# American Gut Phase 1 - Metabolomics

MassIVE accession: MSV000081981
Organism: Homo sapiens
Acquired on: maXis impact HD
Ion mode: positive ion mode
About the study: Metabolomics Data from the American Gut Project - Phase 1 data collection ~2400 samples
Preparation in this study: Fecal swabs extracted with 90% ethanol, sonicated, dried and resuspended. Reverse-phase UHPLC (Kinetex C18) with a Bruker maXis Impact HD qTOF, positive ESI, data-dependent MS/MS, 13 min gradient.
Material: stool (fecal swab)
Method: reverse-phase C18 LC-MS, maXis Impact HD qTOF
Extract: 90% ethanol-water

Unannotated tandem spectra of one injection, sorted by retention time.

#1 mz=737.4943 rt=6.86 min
mz | 735.487 | 737.493
Relative intensity | 999 | 105

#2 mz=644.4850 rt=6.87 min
mz | 89.059 | 133.085 | 255.231 | 256.235 | 625.452 | 626.455 | 642.479 | 644.485
Relative intensity | 45 | 48 | 999 | 195 | 107 | 38 | 416 | 29

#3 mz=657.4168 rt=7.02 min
mz | 89.059 | 133.082 | 177.116 | 199.130 | 215.125 | 227.205 | 255.228 | 357.268 | 503.289 | 519.273 | 520.289 | 566.875 | 647.897 | 657.417
Relative intensity | 92 | 190 | 119 | 999 | 272 | 123 | 132 | 119 | 296 | 142 | 128 | 92 | 97 | 997

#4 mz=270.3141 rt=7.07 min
mz | 155.172 | 270.317
Relative intensity | 52 | 999

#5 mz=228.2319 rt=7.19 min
mz | 84.080 | 109.137 | 130.941 | 158.967 | 211.130 | 213.116 | 228.234
Relative intensity | 93 | 101 | 51 | 64 | 83 | 59 | 999

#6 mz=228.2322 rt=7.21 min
mz | 84.081 | 97.101 | 209.136 | 210.220 | 228.229
Relative intensity | 155 | 85 | 67 | 51 | 999

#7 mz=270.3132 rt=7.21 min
mz | 133.967 | 141.087 | 189.116 | 219.092 | 270.316
Relative intensity | 64 | 57 | 57 | 46 | 999

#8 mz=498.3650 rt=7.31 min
mz | 83.086 | 89.061 | 133.083 | 166.089 | 239.240 | 283.262 | 284.266 | 329.238 | 362.679 | 373.208 | 479.404 | 492.332 | 495.333 | 495.512
Relative intensity | 60 | 44 | 83 | 54 | 82 | 999 | 268 | 65 | 43 | 43 | 68 | 71 | 81 | 51

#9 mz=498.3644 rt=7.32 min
mz | 89.059 | 133.085 | 166.086 | 177.114 | 210.115 | 232.127 | 239.235 | 283.262 | 284.268 | 285.272 | 351.241 | 492.326 | 492.833
Relative intensity | 86 | 88 | 23 | 34 | 35 | 22 | 77 | 999 | 161 | 26 | 24 | 49 | 43

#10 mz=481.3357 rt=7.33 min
mz | 89.061 | 95.083 | 131.071 | 133.085 | 155.104 | 175.099 | 177.111 | 188.104 | 222.147 | 239.238 | 283.263 | 284.262 | 415.262 | 479.330
Relative intensity | 124 | 35 | 28 | 183 | 24 | 24 | 68 | 70 | 27 | 33 | 999 | 130 | 39 | 74

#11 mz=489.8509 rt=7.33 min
mz | 87.045 | 89.058 | 133.084 | 144.084 | 146.079 | 221.140 | 222.217 | 232.093 | 240.136 | 283.139 | 283.262 | 284.265 | 285.283 | 297.245
Relative intensity | 95 | 168 | 169 | 64 | 38 | 54 | 42 | 39 | 45 | 40 | 999 | 278 | 65 | 84

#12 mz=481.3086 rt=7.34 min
mz | 89.058 | 124.081 | 133.085 | 144.074 | 155.095 | 177.112 | 221.137 | 239.239 | 283.263 | 284.264 | 285.270 | 470.318 | 479.331 | 481.307
Relative intensity | 118 | 20 | 149 | 18 | 28 | 97 | 31 | 44 | 833 | 187 | 40 | 65 | 31 | 999

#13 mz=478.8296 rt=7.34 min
mz | 89.061 | 95.087 | 133.084 | 135.113 | 175.099 | 177.110 | 210.118 | 239.234 | 283.171 | 283.262 | 284.265 | 385.214 | 456.255 | 470.358
Relative intensity | 74 | 46 | 192 | 29 | 27 | 53 | 74 | 79 | 26 | 999 | 245 | 30 | 31 | 24

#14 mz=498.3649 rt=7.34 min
mz | 89.059 | 97.100 | 133.085 | 144.077 | 166.089 | 177.111 | 239.234 | 254.147 | 283.262 | 284.265 | 285.268 | 435.306 | 492.321 | 496.317
Relative intensity | 85 | 25 | 81 | 42 | 28 | 35 | 51 | 27 | 999 | 144 | 35 | 27 | 32 | 28

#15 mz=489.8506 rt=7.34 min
mz | 89.058 | 95.082 | 102.071 | 151.116 | 171.136 | 175.889 | 177.112 | 179.048 | 201.106 | 247.213 | 283.263 | 284.267 | 428.221 | 487.329
Relative intensity | 45 | 60 | 30 | 36 | 88 | 32 | 51 | 32 | 31 | 32 | 999 | 210 | 31 | 54

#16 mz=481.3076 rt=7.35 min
mz | 85.102 | 89.061 | 97.100 | 133.085 | 177.109 | 188.102 | 221.140 | 239.234 | 283.262 | 284.267 | 351.202 | 470.308 | 479.326 | 481.307
Relative intensity | 29 | 71 | 18 | 94 | 43 | 23 | 20 | 26 | 620 | 130 | 18 | 28 | 16 | 999

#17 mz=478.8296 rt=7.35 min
mz | 83.085 | 89.059 | 123.115 | 133.086 | 135.118 | 177.113 | 210.113 | 239.237 | 240.243 | 283.262 | 284.266 | 307.217 | 351.203 | 374.715
Relative intensity | 29 | 154 | 30 | 62 | 22 | 81 | 37 | 88 | 21 | 999 | 192 | 45 | 34 | 23

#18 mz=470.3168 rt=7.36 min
mz | 89.062 | 99.115 | 123.117 | 133.087 | 177.116 | 221.140 | 239.234 | 283.264 | 284.268 | 375.371 | 422.362 | 467.292 | 468.352 | 470.310
Relative intensity | 104 | 35 | 41 | 74 | 57 | 44 | 50 | 999 | 69 | 42 | 36 | 48 | 38 | 57

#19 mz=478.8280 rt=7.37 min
mz | 85.101 | 89.061 | 95.084 | 97.102 | 133.084 | 177.112 | 188.102 | 210.116 | 239.238 | 283.262 | 284.266 | 351.703 | 470.818 | 478.827
Relative intensity | 29 | 83 | 33 | 33 | 106 | 36 | 29 | 28 | 86 | 999 | 144 | 44 | 34 | 30

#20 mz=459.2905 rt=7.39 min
mz | 89.059 | 123.113 | 133.085 | 177.108 | 221.141 | 239.239 | 263.260 | 265.170 | 283.262 | 284.273 | 330.185 | 456.793 | 457.341 | 459.295
Relative intensity | 222 | 66 | 183 | 83 | 68 | 41 | 52 | 42 | 763 | 86 | 52 | 59 | 48 | 999

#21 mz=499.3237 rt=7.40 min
mz | 107.068 | 171.141 | 178.119 | 199.168 | 221.230 | 229.126 | 283.264 | 284.261 | 300.190 | 309.228 | 323.178 | 492.330 | 496.303 | 499.325
Relative intensity | 64 | 107 | 64 | 159 | 86 | 49 | 636 | 108 | 55 | 56 | 56 | 59 | 105 | 999

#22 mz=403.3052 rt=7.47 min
mz | 83.082 | 103.077 | 119.069 | 120.080 | 121.085 | 165.164 | 166.080 | 173.872 | 283.196 | 283.224 | 283.264 | 284.264 | 383.262 | 386.314
Relative intensity | 45 | 39 | 35 | 266 | 92 | 29 | 104 | 51 | 39 | 65 | 999 | 302 | 32 | 64

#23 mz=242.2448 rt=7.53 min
mz | 85.100 | 182.891 | 207.018 | 242.249
Relative intensity | 244 | 311 | 215 | 999

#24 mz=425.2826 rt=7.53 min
mz | 115.073 | 163.113 | 239.113 | 309.283 | 336.248 | 377.186 | 425.286
Relative intensity | 64 | 84 | 61 | 73 | 78 | 46 | 999

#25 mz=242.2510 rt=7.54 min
mz | 99.117 | 127.057
Relative intensity | 999 | 780

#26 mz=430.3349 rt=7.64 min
mz | 87.043 | 91.052 | 120.082 | 121.081 | 123.088 | 166.085 | 251.187 | 265.262 | 265.287 | 283.264 | 309.275 | 427.326 | 428.309 | 430.331
Relative intensity | 56 | 66 | 704 | 180 | 93 | 999 | 58 | 62 | 62 | 638 | 95 | 83 | 70 | 186

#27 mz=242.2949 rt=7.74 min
mz | 85.102 | 190.869 | 197.783 | 221.889
Relative intensity | 999 | 150 | 313 | 150

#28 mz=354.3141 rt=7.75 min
mz | 77.004 | 85.051 | 89.033 | 97.045 | 97.097 | 113.081 | 129.074 | 135.082 | 313.289 | 331.300 | 332.301 | 333.319 | 349.310 | 350.325
Relative intensity | 101 | 64 | 75 | 79 | 66 | 73 | 67 | 84 | 217 | 999 | 290 | 69 | 92 | 60

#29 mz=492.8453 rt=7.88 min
mz | 87.044 | 89.062 | 109.099 | 133.086 | 171.141 | 175.098 | 177.118 | 199.174 | 267.260 | 271.292 | 283.164 | 297.279 | 311.293 | 312.298
Relative intensity | 30 | 49 | 50 | 119 | 43 | 36 | 95 | 34 | 47 | 43 | 32 | 89 | 999 | 152

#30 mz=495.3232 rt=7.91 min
mz | 89.059 | 95.087 | 109.100 | 133.085 | 155.100 | 177.110 | 221.134 | 227.202 | 311.293 | 312.297 | 351.197 | 481.265 | 484.331 | 495.322
Relative intensity | 88 | 17 | 15 | 81 | 22 | 37 | 16 | 20 | 522 | 160 | 18 | 16 | 21 | 999

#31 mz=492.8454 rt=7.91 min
mz | 83.085 | 87.043 | 89.060 | 133.086 | 155.101 | 166.089 | 177.110 | 267.268 | 311.294 | 312.293 | 351.198 | 387.787 | 484.324 | 484.838
Relative intensity | 30 | 29 | 156 | 87 | 47 | 50 | 108 | 84 | 999 | 131 | 36 | 31 | 33 | 42

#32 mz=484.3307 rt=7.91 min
mz | 83.084 | 85.096 | 109.099 | 133.080 | 166.085 | 171.134 | 227.198 | 254.145 | 267.267 | 311.292 | 312.296 | 481.353 | 481.547 | 482.363
Relative intensity | 127 | 64 | 121 | 60 | 100 | 63 | 64 | 66 | 67 | 999 | 304 | 74 | 62 | 50

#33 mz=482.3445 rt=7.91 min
mz | 85.101 | 128.154 | 133.084 | 210.111 | 311.292 | 311.333 | 312.300 | 312.764 | 421.232 | 463.400 | 465.263 | 480.325 | 480.555 | 480.804
Relative intensity | 53 | 53 | 175 | 63 | 999 | 65 | 147 | 57 | 57 | 87 | 62 | 68 | 62 | 87

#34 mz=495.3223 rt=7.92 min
mz | 89.059 | 97.101 | 99.116 | 133.085 | 177.113 | 267.265 | 311.241 | 311.294 | 312.297 | 313.296 | 321.233 | 484.331 | 492.850 | 495.323
Relative intensity | 57 | 15 | 11 | 62 | 22 | 12 | 12 | 347 | 70 | 19 | 9 | 21 | 10 | 999

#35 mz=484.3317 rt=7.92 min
mz | 89.058 | 95.085 | 109.079 | 144.078 | 155.181 | 166.091 | 171.139 | 267.267 | 311.293 | 312.295 | 336.186 | 342.317 | 465.259 | 481.350
Relative intensity | 113 | 99 | 39 | 39 | 47 | 47 | 48 | 95 | 999 | 170 | 46 | 48 | 41 | 56

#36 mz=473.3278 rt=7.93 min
mz | 85.105 | 89.060 | 90.061 | 133.084 | 144.076 | 153.892 | 155.103 | 177.113 | 210.115 | 310.732 | 311.292 | 312.299 | 470.296 | 471.327
Relative intensity | 49 | 211 | 46 | 153 | 39 | 36 | 40 | 136 | 58 | 38 | 999 | 233 | 71 | 98

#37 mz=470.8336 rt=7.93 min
mz | 80.054 | 89.059 | 133.084 | 177.109 | 216.093 | 225.034 | 267.269 | 287.143 | 311.216 | 311.258 | 311.292 | 312.299 | 314.306 | 327.198
Relative intensity | 35 | 82 | 165 | 78 | 38 | 42 | 50 | 38 | 38 | 56 | 999 | 272 | 44 | 38

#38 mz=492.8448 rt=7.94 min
mz | 89.057 | 97.100 | 99.078 | 109.101 | 128.114 | 133.086 | 166.091 | 188.108 | 267.272 | 311.201 | 311.293 | 312.299 | 351.204 | 377.947
Relative intensity | 106 | 71 | 65 | 50 | 54 | 89 | 58 | 96 | 159 | 62 | 999 | 174 | 65 | 49

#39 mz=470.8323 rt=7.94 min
mz | 89.060 | 171.133 | 177.112 | 184.020 | 203.071 | 227.199 | 267.267 | 311.291 | 312.256 | 312.295 | 313.304 | 340.207 | 353.240 | 450.979
Relative intensity | 102 | 95 | 251 | 56 | 80 | 118 | 136 | 999 | 62 | 237 | 56 | 60 | 78 | 62

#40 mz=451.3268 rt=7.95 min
mz | 89.059 | 123.119 | 133.083 | 146.089 | 155.095 | 177.114 | 267.275 | 311.298 | 312.295 | 384.720 | 389.757 | 426.757 | 448.285 | 449.284
Relative intensity | 77 | 121 | 627 | 105 | 109 | 311 | 153 | 999 | 125 | 98 | 77 | 81 | 81 | 144

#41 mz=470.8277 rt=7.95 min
mz | 87.047 | 89.058 | 123.117 | 126.136 | 133.084 | 177.118 | 196.083 | 227.203 | 311.294 | 311.738 | 312.292 | 329.191 | 468.540 | 469.320
Relative intensity | 91 | 149 | 69 | 53 | 160 | 85 | 56 | 67 | 999 | 54 | 215 | 75 | 56 | 74

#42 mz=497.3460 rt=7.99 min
mz | 87.046 | 133.098 | 164.104 | 167.179 | 177.108 | 256.255 | 267.224 | 311.300 | 312.301 | 494.569 | 495.323 | 495.571 | 495.825 | 497.341
Relative intensity | 48 | 45 | 59 | 50 | 56 | 47 | 45 | 126 | 77 | 418 | 415 | 290 | 174 | 999

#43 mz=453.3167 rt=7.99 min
mz | 89.057 | 144.101 | 157.092 | 173.136 | 177.111 | 179.962 | 219.127 | 311.299 | 312.248 | 387.733 | 435.271 | 444.890 | 451.793 | 453.314
Relative intensity | 72 | 66 | 70 | 94 | 57 | 68 | 53 | 213 | 55 | 59 | 55 | 66 | 103 | 999

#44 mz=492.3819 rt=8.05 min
mz | 161.056 | 163.093 | 214.157 | 215.938 | 311.217 | 311.294 | 312.298 | 342.016 | 342.966 | 376.107 | 419.241 | 475.362 | 476.363 | 490.296
Relative intensity | 33 | 29 | 32 | 33 | 52 | 999 | 189 | 42 | 26 | 32 | 31 | 27 | 36 | 42

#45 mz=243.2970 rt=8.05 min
mz | 85.102 | 86.103 | 153.979
Relative intensity | 999 | 435 | 290

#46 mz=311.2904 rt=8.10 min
mz | 85.062 | 85.101 | 97.101 | 125.130 | 265.975 | 270.280 | 307.201 | 311.292
Relative intensity | 15 | 17 | 18 | 21 | 19 | 22 | 27 | 999

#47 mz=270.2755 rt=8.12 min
mz | 84.081 | 179.108 | 268.261 | 270.279
Relative intensity | 123 | 127 | 70 | 999

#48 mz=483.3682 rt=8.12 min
mz | 86.096 | 309.042 | 313.277 | 318.301 | 361.085 | 369.256 | 396.809 | 400.316 | 402.935 | 464.951 | 480.464 | 480.552 | 481.346 | 483.366
Relative intensity | 43 | 52 | 37 | 57 | 33 | 33 | 48 | 21 | 21 | 31 | 25 | 75 | 78 | 999

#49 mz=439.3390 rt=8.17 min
mz | 85.065 | 86.094 | 87.045 | 145.083 | 217.137 | 239.947 | 311.265 | 313.281 | 319.148 | 397.335 | 423.356 | 436.268 | 437.181 | 439.343
Relative intensity | 29 | 32 | 114 | 35 | 26 | 23 | 25 | 35 | 22 | 25 | 32 | 33 | 27 | 999

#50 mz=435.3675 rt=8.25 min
mz | 91.062 | 98.984 | 110.057 | 116.993 | 164.984 | 178.999 | 196.975 | 199.164 | 213.007 | 267.168 | 269.028 | 305.122 | 319.195 | 433.302
Relative intensity | 121 | 999 | 75 | 159 | 98 | 81 | 150 | 95 | 101 | 254 | 78 | 101 | 87 | 315

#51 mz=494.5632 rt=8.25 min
mz | 98.982 | 133.084 | 250.187 | 283.267 | 341.346 | 352.222 | 370.743 | 371.062 | 421.763 | 441.222 | 453.174 | 492.513
Relative intensity | 999 | 531 | 359 | 453 | 343 | 312 | 468 | 359 | 328 | 421 | 531 | 343

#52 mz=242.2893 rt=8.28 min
mz | 85.100 | 99.116 | 137.066
Relative intensity | 999 | 250 | 241

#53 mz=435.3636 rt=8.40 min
mz | 83.087 | 98.984 | 165.982 | 197.015 | 199.008 | 210.996 | 213.003 | 228.998 | 230.000 | 267.178 | 273.028 | 432.989 | 433.299 | 435.365
Relative intensity | 61 | 999 | 77 | 156 | 74 | 112 | 79 | 66 | 135 | 100 | 118 | 69 | 245 | 79

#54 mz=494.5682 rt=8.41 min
mz | 98.985 | 187.043 | 190.903 | 203.129 | 232.080 | 282.823 | 307.102 | 394.343 | 397.798 | 467.839 | 479.403 | 492.328 | 492.876 | 494.563
Relative intensity | 59 | 83 | 44 | 36 | 47 | 52 | 42 | 41 | 39 | 42 | 51 | 49 | 70 | 999

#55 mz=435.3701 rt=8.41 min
mz | 98.983 | 116.993 | 151.021 | 179.001 | 180.979 | 194.997 | 195.999 | 197.021 | 199.006 | 248.010 | 263.095 | 281.105 | 433.302 | 433.369
Relative intensity | 999 | 109 | 83 | 51 | 120 | 73 | 63 | 81 | 67 | 41 | 51 | 91 | 178 | 63

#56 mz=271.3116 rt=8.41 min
mz | 85.100 | 99.117 | 217.104 | 230.142 | 237.153
Relative intensity | 885 | 628 | 999 | 599 | 970

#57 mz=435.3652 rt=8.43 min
mz | 98.984 | 116.990 | 165.983 | 178.996 | 194.995 | 198.985 | 213.009 | 215.943 | 267.179 | 268.100 | 268.176 | 313.303 | 433.194 | 433.297
Relative intensity | 999 | 116 | 57 | 61 | 78 | 73 | 50 | 70 | 53 | 60 | 50 | 53 | 65 | 171

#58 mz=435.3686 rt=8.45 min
mz | 81.031 | 98.983 | 116.993 | 118.979 | 125.129 | 162.911 | 179.056 | 198.997 | 213.005 | 223.130 | 229.007 | 230.996 | 267.169 | 433.301
Relative intensity | 49 | 999 | 55 | 82 | 57 | 62 | 70 | 64 | 103 | 66 | 78 | 51 | 53 | 275

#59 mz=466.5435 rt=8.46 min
mz | 89.059 | 155.030 | 183.209 | 227.041 | 231.138 | 283.037 | 299.056 | 327.794 | 364.934 | 464.072 | 464.514 | 466.540
Relative intensity | 109 | 118 | 99 | 57 | 83 | 115 | 124 | 64 | 89 | 115 | 54 | 999

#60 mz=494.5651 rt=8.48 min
mz | 98.984 | 117.090 | 121.086 | 153.073 | 162.902 | 164.083 | 175.143 | 206.110 | 207.213 | 218.001 | 290.286 | 333.232 | 478.851 | 494.567
Relative intensity | 139 | 46 | 50 | 32 | 46 | 44 | 40 | 87 | 32 | 52 | 46 | 38 | 54 | 999

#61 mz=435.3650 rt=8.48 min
mz | 98.983 | 157.101 | 179.002 | 194.996 | 195.026 | 214.991 | 228.996 | 229.994 | 231.003 | 267.089 | 267.170 | 283.265 | 372.168 | 433.301
Relative intensity | 999 | 57 | 48 | 97 | 45 | 47 | 127 | 77 | 54 | 48 | 45 | 39 | 47 | 217

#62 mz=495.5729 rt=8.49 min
mz | 98.982 | 162.909 | 177.110 | 227.862 | 255.236 | 267.170 | 270.322 | 284.818 | 406.456 | 409.094 | 416.127 | 448.202 | 493.224 | 495.572
Relative intensity | 317 | 154 | 131 | 104 | 99 | 113 | 136 | 131 | 95 | 95 | 154 | 294 | 136 | 999

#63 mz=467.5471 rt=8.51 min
mz | 133.087 | 139.110 | 187.157 | 202.096 | 267.144 | 283.169 | 301.062 | 314.142 | 364.035 | 407.287 | 427.362 | 431.392 | 440.678 | 449.813
Relative intensity | 999 | 971 | 916 | 444 | 610 | 583 | 749 | 527 | 805 | 527 | 444 | 638 | 694 | 555

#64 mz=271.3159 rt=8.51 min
mz | 153.164 | 182.023 | 187.111 | 221.803 | 242.183 | 271.319
Relative intensity | 130 | 148 | 177 | 136 | 201 | 999

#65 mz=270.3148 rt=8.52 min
mz | 85.100 | 95.086 | 98.104 | 109.107 | 151.147 | 158.156 | 184.119 | 201.124 | 221.898 | 225.129 | 234.888 | 270.318
Relative intensity | 31 | 31 | 38 | 57 | 29 | 31 | 36 | 43 | 49 | 45 | 29 | 999

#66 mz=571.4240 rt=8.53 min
mz | 81.030 | 87.044 | 115.112 | 117.092 | 173.155 | 175.132 | 185.128 | 231.196 | 289.237 | 371.239 | 406.322 | 463.360 | 568.858 | 569.402
Relative intensity | 222 | 397 | 438 | 277 | 438 | 301 | 434 | 308 | 140 | 192 | 147 | 140 | 140 | 999

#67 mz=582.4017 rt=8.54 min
mz | 81.031 | 87.042 | 115.113 | 229.143 | 243.174 | 312.295 | 359.754 | 397.293 | 475.993 | 507.384 | 558.010 | 580.421 | 580.499 | 582.398
Relative intensity | 372 | 134 | 110 | 87 | 267 | 107 | 84 | 90 | 96 | 90 | 183 | 441 | 90 | 999

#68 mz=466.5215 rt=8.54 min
mz | 81.071 | 166.057 | 167.103 | 187.032 | 196.127 | 227.209 | 270.312 | 293.164 | 409.930 | 447.425 | 464.271
Relative intensity | 428 | 469 | 469 | 347 | 469 | 612 | 999 | 530 | 652 | 632 | 326

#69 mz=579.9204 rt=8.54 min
mz | 87.045 | 101.102 | 162.883 | 173.150 | 177.114 | 185.134 | 214.154 | 227.202 | 231.180 | 243.174 | 272.196 | 402.976 | 434.782 | 576.291
Relative intensity | 919 | 601 | 465 | 783 | 409 | 693 | 760 | 420 | 409 | 999 | 636 | 454 | 397 | 568

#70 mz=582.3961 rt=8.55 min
mz | 100.084 | 115.113 | 117.089 | 173.157 | 186.116 | 214.155 | 289.239 | 301.216 | 387.275 | 521.374 | 579.891 | 579.934 | 580.429 | 582.404
Relative intensity | 105 | 141 | 111 | 180 | 150 | 141 | 126 | 191 | 155 | 123 | 155 | 114 | 215 | 999

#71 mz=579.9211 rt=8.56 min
mz | 99.082 | 115.083 | 173.151 | 189.163 | 214.154 | 233.177 | 240.891 | 251.202 | 254.243 | 309.228 | 311.299 | 389.260 | 427.309 | 577.386
Relative intensity | 575 | 636 | 999 | 620 | 984 | 605 | 530 | 530 | 560 | 620 | 590 | 515 | 545 | 651

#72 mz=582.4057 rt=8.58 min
mz | 80.947 | 89.056 | 107.084 | 115.112 | 124.089 | 157.116 | 168.102 | 185.133 | 227.198 | 241.943 | 429.241 | 579.898 | 580.427 | 582.405
Relative intensity | 78 | 81 | 78 | 91 | 78 | 76 | 81 | 125 | 81 | 78 | 88 | 110 | 122 | 999

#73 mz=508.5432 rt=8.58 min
mz | 87.043 | 95.006 | 123.079 | 163.153 | 163.908 | 175.131 | 227.201 | 256.265 | 262.185 | 283.262 | 321.093 | 465.400 | 505.350 | 508.549
Relative intensity | 184 | 80 | 96 | 93 | 134 | 131 | 93 | 123 | 123 | 72 | 96 | 72 | 77 | 999

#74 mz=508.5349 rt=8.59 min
mz | 85.099 | 97.099 | 99.079 | 157.121 | 173.116 | 183.175 | 239.143 | 256.257 | 266.921 | 283.249 | 284.294 | 284.325 | 369.861 | 487.291
Relative intensity | 689 | 737 | 856 | 618 | 761 | 713 | 571 | 999 | 500 | 475 | 642 | 475 | 808 | 500

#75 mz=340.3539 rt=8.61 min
mz | 85.101 | 88.074 | 99.114 | 125.102 | 171.106 | 181.190 | 207.213 | 240.239 | 257.139 | 319.226 | 321.329 | 338.292 | 338.339 | 340.357
Relative intensity | 57 | 106 | 29 | 40 | 33 | 27 | 37 | 36 | 31 | 31 | 30 | 39 | 257 | 999

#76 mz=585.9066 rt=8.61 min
mz | 117.089 | 133.086 | 139.073 | 197.066 | 227.198 | 228.208 | 255.229 | 582.397 | 582.861 | 582.910 | 583.414 | 583.897 | 584.393 | 585.913
Relative intensity | 109 | 60 | 55 | 66 | 999 | 114 | 99 | 82 | 108 | 166 | 62 | 99 | 69 | 179

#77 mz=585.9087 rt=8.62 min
mz | 89.057 | 117.096 | 165.085 | 227.199 | 228.204 | 246.163 | 359.270 | 558.017 | 559.029 | 559.840 | 574.931 | 583.406 | 583.907 | 585.908
Relative intensity | 88 | 72 | 63 | 999 | 137 | 63 | 65 | 74 | 61 | 63 | 79 | 81 | 77 | 279

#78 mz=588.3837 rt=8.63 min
mz | 77.060 | 108.085 | 117.089 | 137.112 | 185.151 | 227.201 | 228.202 | 233.173 | 255.233 | 565.392 | 585.907 | 586.412 | 586.815 | 588.390
Relative intensity | 36 | 32 | 82 | 30 | 29 | 595 | 154 | 35 | 52 | 30 | 92 | 200 | 29 | 999

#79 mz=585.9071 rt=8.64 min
mz | 89.059 | 175.093 | 183.172 | 195.144 | 199.169 | 227.198 | 333.230 | 479.236 | 481.280 | 578.406 | 582.869 | 583.424 | 583.883 | 585.899
Relative intensity | 166 | 70 | 64 | 75 | 85 | 999 | 68 | 71 | 71 | 102 | 83 | 75 | 75 | 339

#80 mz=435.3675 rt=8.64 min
mz | 98.984 | 116.992 | 179.000 | 194.995 | 197.010 | 213.007 | 223.028 | 229.002 | 267.089 | 267.172 | 281.111 | 349.199 | 416.431 | 433.300
Relative intensity | 999 | 55 | 67 | 84 | 76 | 52 | 55 | 148 | 61 | 80 | 81 | 45 | 55 | 187

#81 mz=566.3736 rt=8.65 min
mz | 198.142 | 227.198 | 255.225 | 281.291 | 282.278 | 283.280 | 309.191 | 309.326 | 310.309 | 327.327 | 348.289 | 563.895 | 564.403 | 566.374
Relative intensity | 62 | 446 | 82 | 59 | 153 | 115 | 76 | 83 | 125 | 77 | 59 | 175 | 201 | 999

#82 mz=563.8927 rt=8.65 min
mz | 117.094 | 184.191 | 199.162 | 227.199 | 228.178 | 228.211 | 282.279 | 309.304 | 310.303 | 327.342 | 471.551 | 561.321 | 562.345 | 563.892
Relative intensity | 88 | 97 | 67 | 999 | 63 | 73 | 403 | 78 | 84 | 88 | 71 | 424 | 95 | 308

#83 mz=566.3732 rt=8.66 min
mz | 95.083 | 131.102 | 203.118 | 227.199 | 228.204 | 282.278 | 283.278 | 301.198 | 310.306 | 548.536 | 563.365 | 563.886 | 564.380 | 566.374
Relative intensity | 46 | 52 | 67 | 555 | 68 | 158 | 68 | 50 | 119 | 50 | 81 | 58 | 102 | 999

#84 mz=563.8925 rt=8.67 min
mz | 109.100 | 117.097 | 227.198 | 228.201 | 255.226 | 281.291 | 282.275 | 299.304 | 310.313 | 311.313 | 495.244 | 561.325 | 561.902 | 562.324
Relative intensity | 116 | 101 | 999 | 502 | 157 | 163 | 333 | 267 | 273 | 104 | 101 | 474 | 122 | 361

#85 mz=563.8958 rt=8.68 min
mz | 163.151 | 227.198 | 228.200 | 282.279 | 309.325 | 310.311 | 311.290 | 311.314 | 400.248 | 561.236 | 561.321 | 561.920 | 562.334 | 563.895
Relative intensity | 144 | 999 | 183 | 364 | 233 | 645 | 121 | 216 | 124 | 180 | 527 | 131 | 275 | 226

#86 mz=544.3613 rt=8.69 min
mz | 117.089 | 175.139 | 183.176 | 199.181 | 205.872 | 227.199 | 272.814 | 301.198 | 303.257 | 311.298 | 319.292 | 414.284 | 542.437 | 544.360
Relative intensity | 65 | 61 | 50 | 92 | 83 | 349 | 52 | 70 | 50 | 65 | 56 | 56 | 47 | 999

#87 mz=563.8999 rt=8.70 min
mz | 140.939 | 227.201 | 282.251 | 282.288 | 283.277 | 299.301 | 309.327 | 310.311 | 311.313 | 483.244 | 548.556 | 560.394 | 561.335 | 562.315
Relative intensity | 158 | 999 | 146 | 672 | 146 | 138 | 265 | 142 | 161 | 135 | 200 | 138 | 473 | 380

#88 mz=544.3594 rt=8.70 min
mz | 81.030 | 110.105 | 139.079 | 171.140 | 199.957 | 211.220 | 227.197 | 234.162 | 255.228 | 375.145 | 389.766 | 481.886 | 541.278 | 544.358
Relative intensity | 52 | 64 | 64 | 73 | 57 | 90 | 166 | 55 | 82 | 75 | 64 | 57 | 70 | 999

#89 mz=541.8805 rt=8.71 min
mz | 81.031 | 146.882 | 175.133 | 190.908 | 227.201 | 228.201 | 273.107 | 274.698 | 283.262 | 292.217 | 319.195 | 328.345 | 494.177 | 539.904
Relative intensity | 197 | 268 | 228 | 205 | 999 | 338 | 228 | 189 | 322 | 197 | 189 | 212 | 189 | 260

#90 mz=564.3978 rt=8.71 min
mz | 100.078 | 108.085 | 227.199 | 274.199 | 281.296 | 282.287 | 283.281 | 310.303 | 311.316 | 312.302 | 327.337 | 561.317 | 561.396 | 562.327
Relative intensity | 194 | 230 | 351 | 266 | 502 | 466 | 266 | 708 | 230 | 176 | 375 | 999 | 188 | 515

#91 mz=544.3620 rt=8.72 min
mz | 83.082 | 89.059 | 117.089 | 162.902 | 177.112 | 183.168 | 227.108 | 227.199 | 267.948 | 487.827 | 497.676 | 541.368 | 541.870 | 544.359
Relative intensity | 70 | 75 | 73 | 59 | 54 | 54 | 66 | 244 | 59 | 54 | 66 | 84 | 66 | 999
